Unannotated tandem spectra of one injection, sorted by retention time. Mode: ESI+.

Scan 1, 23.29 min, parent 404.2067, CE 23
139.9568/75%; 228.9636/100%; 240.2688/65%; 320.8215/58%

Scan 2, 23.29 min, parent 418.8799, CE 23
105.0163/100%; 213.9030/93%; 268.0106/85%; 336.7300/97%

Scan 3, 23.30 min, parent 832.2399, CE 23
103.9761/10%; 109.0924/10%; 120.1374/11%; 123.8607/10%; 149.0451/10%; 152.8028/10%; 202.0889/16%; 218.9681/8%; 221.0846/17%; 277.0554/8%; 281.0520/20%; 295.1043/9%; 299.0624/33%; 355.0699/100%; 409.9347/9%; 429.0901/15%; 489.0571/14%; 509.0991/11%

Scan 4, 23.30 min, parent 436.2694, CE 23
58.0060/49%; 61.0501/51%; 64.9657/43%; 137.9855/49%; 143.8774/48%; 144.8208/46%; 162.9771/46%; 202.0891/89%; 228.9644/100%; 301.2642/44%

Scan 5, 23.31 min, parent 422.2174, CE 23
63.0834/38%; 67.0635/45%; 68.9494/42%; 73.0807/39%; 93.9866/41%; 115.1244/40%; 202.0658/68%; 228.9647/100%; 249.7290/40%; 252.7507/51%; 275.8909/41%; 276.8314/45%; 349.3321/49%; 411.1338/48%

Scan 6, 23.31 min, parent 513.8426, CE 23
72.1021/44%; 103.9178/47%; 123.0921/44%; 202.0658/100%

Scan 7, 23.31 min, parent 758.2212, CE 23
80.9480/9%; 149.0453/10%; 167.0558/8%; 221.0848/18%; 225.0431/14%; 228.9642/10%; 239.0952/25%; 281.0501/34%; 295.1039/9%; 299.0619/100%; 310.8951/6%; 341.0174/9%; 355.0701/43%; 359.0282/36%; 415.0361/48%; 429.0881/56%; 475.0016/7%; 503.1083/59%

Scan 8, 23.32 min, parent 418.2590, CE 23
61.9876/46%; 90.9444/42%; 105.8716/49%; 155.9496/51%; 228.9636/100%; 269.0019/45%; 392.7928/44%

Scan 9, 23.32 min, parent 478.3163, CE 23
137.9334/49%; 202.0890/100%; 224.1950/52%; 228.9666/78%; 237.0004/48%; 275.9672/53%; 283.2053/57%; 392.3157/51%

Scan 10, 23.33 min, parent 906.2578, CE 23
228.9661/69%; 231.7653/35%; 281.6976/32%; 355.0698/42%; 429.0901/100%; 553.9730/36%; 633.6191/35%

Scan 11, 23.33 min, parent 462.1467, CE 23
98.9797/76%; 99.9233/67%; 228.9639/100%; 288.1855/71%; 296.9472/64%; 308.8010/67%; 344.7306/63%

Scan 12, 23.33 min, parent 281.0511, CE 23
50.5463/34%; 52.3801/29%; 63.1025/30%; 73.8630/27%; 80.4134/30%; 102.3773/32%; 120.1309/34%; 188.6487/34%; 202.0891/58%; 281.0518/100%

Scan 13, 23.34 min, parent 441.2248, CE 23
66.0607/3%; 70.9996/3%; 99.9603/3%; 255.0510/3%; 296.7946/3%; 411.6946/3%; 441.2245/100%

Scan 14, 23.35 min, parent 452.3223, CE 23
65.9674/53%; 102.0723/50%; 176.8611/54%; 218.0236/54%; 228.9649/100%; 248.2156/61%; 342.0391/58%

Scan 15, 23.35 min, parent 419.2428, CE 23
176.8232/97%; 191.2363/100%; 222.9585/100%; 236.0001/98%; 250.7846/97%; 346.1467/100%

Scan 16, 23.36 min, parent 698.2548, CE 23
88.9782/60%; 115.9998/47%; 202.0890/93%; 228.9702/100%; 287.0360/69%; 294.9332/59%; 353.9411/51%; 369.1225/70%; 408.8606/52%; 543.7749/48%; 581.3069/52%; 609.6106/59%; 644.5054/48%

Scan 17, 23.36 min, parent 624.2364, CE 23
122.0185/96%; 144.9221/100%; 164.1210/94%; 169.9559/97%; 198.8548/90%; 208.1989/95%; 310.6841/89%

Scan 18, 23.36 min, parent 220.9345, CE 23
73.0699/14%; 83.8971/14%; 86.0348/14%; 88.0302/15%; 90.9766/100%; 115.0751/17%; 162.9048/14%; 202.0775/92%; 203.0853/17%

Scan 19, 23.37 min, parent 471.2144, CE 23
76.1093/15%; 202.0778/79%; 218.2757/16%; 228.9699/15%; 342.9332/15%; 457.4995/15%; 471.2138/100%

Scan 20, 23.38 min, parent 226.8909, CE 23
58.0648/17%; 73.0369/18%; 173.0412/18%; 202.0778/100%; 226.8909/35%

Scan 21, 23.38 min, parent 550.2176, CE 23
63.9090/15%; 117.9539/15%; 178.9904/14%; 202.0775/100%; 203.0820/19%; 228.9669/16%; 259.2924/13%; 277.3287/14%; 282.8379/16%; 297.9859/15%; 498.6608/16%

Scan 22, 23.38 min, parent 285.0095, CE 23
57.9785/14%; 161.9963/14%; 191.9769/13%; 202.0778/98%; 203.0832/17%; 228.9618/100%; 249.1589/12%

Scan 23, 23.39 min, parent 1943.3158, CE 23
156.4724/15%; 202.0782/55%; 228.9659/100%; 334.1630/13%; 343.6885/12%; 407.7249/12%; 435.5418/13%; 1249.7952/15%; 1295.3899/15%

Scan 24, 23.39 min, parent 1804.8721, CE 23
202.0777/88%; 203.6303/20%; 220.1578/16%; 228.9612/100%; 228.9773/29%; 314.3297/18%; 316.4243/18%; 337.4060/16%; 345.4368/17%; 811.0167/17%; 814.2303/17%; 1184.7876/18%; 1613.3512/19%

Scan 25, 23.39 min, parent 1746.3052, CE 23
202.0776/100%; 218.1259/16%; 225.5563/16%; 357.9591/18%; 459.7134/16%; 500.7687/16%; 563.3188/18%; 1382.3512/17%

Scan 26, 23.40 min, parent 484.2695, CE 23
165.9037/19%; 192.7826/17%; 202.0776/100%; 228.9633/24%; 248.8619/18%; 252.9015/22%; 293.0396/19%; 372.9533/17%; 484.2739/42%

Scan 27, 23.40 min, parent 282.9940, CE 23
89.0775/15%; 95.9707/18%; 150.0512/15%; 162.0441/17%; 184.8018/14%; 193.1203/15%; 202.0779/100%; 203.0844/17%; 255.8214/17%; 268.2752/18%

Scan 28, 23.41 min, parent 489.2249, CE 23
52.0314/5%; 87.0054/5%; 228.9645/7%; 267.8767/5%; 270.1472/5%; 351.2807/6%; 445.0851/5%; 478.1098/5%; 489.2251/100%

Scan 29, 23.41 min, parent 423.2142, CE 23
85.9919/7%; 170.9274/6%; 228.9690/18%; 423.2141/100%

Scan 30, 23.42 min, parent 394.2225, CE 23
112.9703/100%; 180.8775/88%; 187.9249/72%; 196.1538/79%; 200.8697/99%; 389.3895/100%

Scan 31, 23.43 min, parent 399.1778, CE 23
66.9091/2%; 90.9559/2%; 117.9673/2%; 126.0222/2%; 154.8297/2%; 239.0860/2%; 288.0828/2%; 399.1776/100%

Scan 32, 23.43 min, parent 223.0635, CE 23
50.2860/17%; 59.2047/19%; 64.7766/20%; 88.1351/18%; 89.8388/18%; 102.5866/17%; 223.0637/100%

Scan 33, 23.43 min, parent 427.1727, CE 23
78.1061/19%; 80.8842/25%; 99.9234/21%; 228.9641/38%; 342.0376/20%; 427.1732/100%

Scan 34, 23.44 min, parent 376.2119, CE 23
57.0325/71%; 87.1130/85%; 134.1028/71%; 228.9624/100%; 361.1204/83%

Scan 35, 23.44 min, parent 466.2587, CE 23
67.9113/74%; 103.1343/100%; 185.8942/77%; 198.0811/85%; 213.0658/80%; 218.0881/89%; 329.6845/81%; 436.3871/76%

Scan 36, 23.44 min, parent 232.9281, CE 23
83.1110/100%

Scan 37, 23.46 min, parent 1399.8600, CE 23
228.9568/78%; 228.9731/100%; 355.2647/26%; 368.1212/26%; 564.9492/24%; 652.6492/31%; 695.5037/28%; 1080.8431/28%

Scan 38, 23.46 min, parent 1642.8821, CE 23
179.8637/96%; 262.2140/82%; 356.6284/90%; 497.9885/94%; 509.5163/100%; 1161.7827/100%

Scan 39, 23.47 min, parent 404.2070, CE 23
50.2742/52%; 62.1193/60%; 62.2147/55%; 65.0807/55%; 96.8289/51%; 123.4390/61%; 182.5497/48%; 190.7294/50%; 228.9622/100%; 256.3884/59%; 351.5094/54%

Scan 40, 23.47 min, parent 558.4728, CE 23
65.9183/69%; 75.9501/53%; 100.1142/52%; 105.0333/64%; 119.9848/53%; 121.9169/61%; 161.8823/62%; 228.9655/100%; 350.3233/63%; 433.7315/62%

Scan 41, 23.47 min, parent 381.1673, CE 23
65.9506/5%; 66.9328/6%; 198.9021/6%; 216.9044/7%; 228.9673/12%; 381.1671/100%

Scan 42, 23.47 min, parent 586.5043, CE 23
62.0080/65%; 89.0597/51%; 202.0891/100%; 245.2321/50%; 256.8267/50%; 271.8427/47%; 368.9326/49%; 386.4451/50%

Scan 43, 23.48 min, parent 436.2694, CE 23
55.9017/84%; 61.9841/73%; 92.9683/62%; 197.8626/78%; 228.9675/100%; 343.9804/78%; 428.9163/74%

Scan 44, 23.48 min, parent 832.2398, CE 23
139.8566/9%; 202.0661/18%; 202.0889/13%; 221.0848/15%; 228.9640/23%; 232.2711/9%; 239.0961/17%; 261.3094/10%; 281.0509/16%; 299.0625/25%; 355.0703/100%; 415.0361/19%; 432.9351/9%; 464.8888/9%; 728.7055/9%; 738.7669/9%

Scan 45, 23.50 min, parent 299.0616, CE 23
52.9791/42%; 80.0356/46%; 95.0816/46%; 158.1295/50%; 202.0658/100%; 225.1280/78%; 228.9673/94%; 236.2527/44%; 254.7900/44%; 259.7467/42%

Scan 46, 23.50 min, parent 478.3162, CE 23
71.9600/56%; 78.9548/51%; 93.9238/45%; 185.9425/50%; 202.0657/100%; 267.7797/50%

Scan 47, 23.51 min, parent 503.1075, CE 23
136.1041/29%; 167.0555/36%; 228.9597/57%; 228.9729/58%; 281.0506/34%; 299.0623/100%; 304.0804/28%; 333.1801/26%; 415.0370/75%; 503.1126/39%

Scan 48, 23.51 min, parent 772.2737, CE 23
80.9478/49%; 149.8689/44%; 169.1929/50%; 202.0889/96%; 228.9643/100%; 518.1130/48%; 608.4592/55%; 729.0178/55%

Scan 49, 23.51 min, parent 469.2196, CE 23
228.9612/31%; 360.6556/31%; 463.2508/27%; 469.2207/100%

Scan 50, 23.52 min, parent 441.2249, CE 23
63.8954/3%; 184.9316/3%; 228.9699/3%; 358.2704/3%; 441.2241/100%

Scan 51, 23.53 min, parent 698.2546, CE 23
75.0160/81%; 88.9782/75%; 102.0872/69%; 169.0167/68%; 228.9645/100%; 252.2017/66%; 293.9089/70%; 430.4227/76%

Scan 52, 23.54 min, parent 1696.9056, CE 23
199.3680/54%; 202.0890/100%; 219.1879/49%; 379.5514/67%; 439.0049/53%; 493.6976/64%; 748.6791/68%; 750.5494/64%; 773.1417/71%; 856.2228/68%; 1318.4967/60%

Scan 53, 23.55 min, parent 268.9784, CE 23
73.9256/54%; 122.1268/51%; 129.0674/52%; 157.1191/52%; 204.9497/52%; 228.9649/100%; 245.2602/58%

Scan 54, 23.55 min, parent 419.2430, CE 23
119.0800/98%; 131.1042/97%; 228.9644/100%; 252.1583/86%

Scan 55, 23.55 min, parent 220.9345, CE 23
52.9198/17%; 71.0038/16%; 90.9766/100%; 98.9210/18%; 169.0119/19%; 193.1227/23%

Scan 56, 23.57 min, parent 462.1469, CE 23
60.3158/70%; 84.4130/71%; 119.6675/100%; 120.2391/89%; 141.3545/91%; 144.0028/83%

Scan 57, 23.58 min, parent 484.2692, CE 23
64.9602/80%; 107.8809/72%; 206.2276/70%; 224.2544/89%; 228.9608/100%; 409.4302/76%; 471.0583/87%

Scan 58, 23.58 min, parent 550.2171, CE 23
155.0600/30%; 202.0891/50%; 223.0762/34%; 228.9705/100%

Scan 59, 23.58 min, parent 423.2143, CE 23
80.0128/82%; 137.8413/99%; 172.2131/84%; 338.9079/74%; 377.4114/100%

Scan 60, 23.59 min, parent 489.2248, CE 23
73.8949/6%; 145.0553/6%; 228.9692/9%; 489.2251/100%

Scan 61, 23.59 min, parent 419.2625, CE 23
51.2435/79%; 64.5827/80%; 79.9347/81%; 101.6164/80%; 109.7219/65%; 161.0514/65%; 167.5801/71%; 182.6192/58%; 186.3485/60%; 228.9631/100%

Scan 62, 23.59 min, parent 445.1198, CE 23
59.9350/88%; 72.0542/94%; 74.0343/96%; 146.0135/100%; 167.9677/91%; 266.1742/92%; 302.8711/80%; 308.7110/85%; 376.9837/98%

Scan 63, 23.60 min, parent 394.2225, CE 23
59.9204/53%; 126.9822/62%; 173.1295/52%; 202.0891/100%; 228.9673/93%

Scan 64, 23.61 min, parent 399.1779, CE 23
75.0044/2%; 80.9924/2%; 130.0869/2%; 399.1775/100%

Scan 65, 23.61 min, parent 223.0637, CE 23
61.9506/24%; 84.9924/24%; 87.9336/24%; 132.9966/22%; 133.1717/22%; 223.0638/100%

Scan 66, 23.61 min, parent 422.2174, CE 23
119.8950/44%; 187.9499/62%; 194.0613/51%; 202.0891/100%; 228.9618/63%; 247.8461/54%; 262.2798/53%; 376.7610/53%

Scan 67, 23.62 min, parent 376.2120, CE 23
93.9383/88%; 119.9479/86%; 176.1626/82%; 228.9620/100%; 288.3267/87%

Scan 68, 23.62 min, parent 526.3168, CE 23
202.0777/100%; 203.0838/22%; 228.9621/16%; 295.1902/20%; 307.0084/17%; 325.1992/16%; 447.8441/17%; 503.0874/17%; 512.5959/18%

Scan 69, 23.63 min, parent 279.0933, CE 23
79.9862/5%; 97.9449/5%; 112.0757/5%; 202.0780/24%; 228.9650/8%; 279.0932/100%

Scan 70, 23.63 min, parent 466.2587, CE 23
72.0308/16%; 81.8964/20%; 173.9650/21%; 190.8098/18%; 197.0607/20%; 202.0779/100%; 228.9634/37%; 337.1202/18%

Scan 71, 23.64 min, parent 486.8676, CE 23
61.9020/19%; 67.8964/19%; 97.0695/20%; 179.8178/17%; 186.0797/19%; 202.0780/100%; 362.0419/20%

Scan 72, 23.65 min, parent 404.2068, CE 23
87.9401/13%; 91.0142/13%; 146.8934/14%; 202.0775/100%; 234.2280/14%; 320.1099/16%

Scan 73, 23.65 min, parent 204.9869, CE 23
65.9378/11%; 73.0694/10%; 88.9782/20%; 202.0781/63%; 203.0817/13%; 204.9869/100%

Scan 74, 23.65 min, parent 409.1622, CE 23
51.9877/17%; 63.9909/19%; 86.0384/17%; 121.9513/17%; 202.0779/100%; 216.8324/16%; 318.7929/29%; 327.7806/18%; 409.1624/65%

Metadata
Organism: Homo sapiens
Instrument: Thermo Orbitrap Exploris 240
Sample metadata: strain: HFF-hTERT fibroblasts; material: cultured fibroblast cells; time: 72 hours post infection; treatment: HCMV infection (TB40/E-GFP); sample source: Primary human fibroblast cells (HFF)
Title: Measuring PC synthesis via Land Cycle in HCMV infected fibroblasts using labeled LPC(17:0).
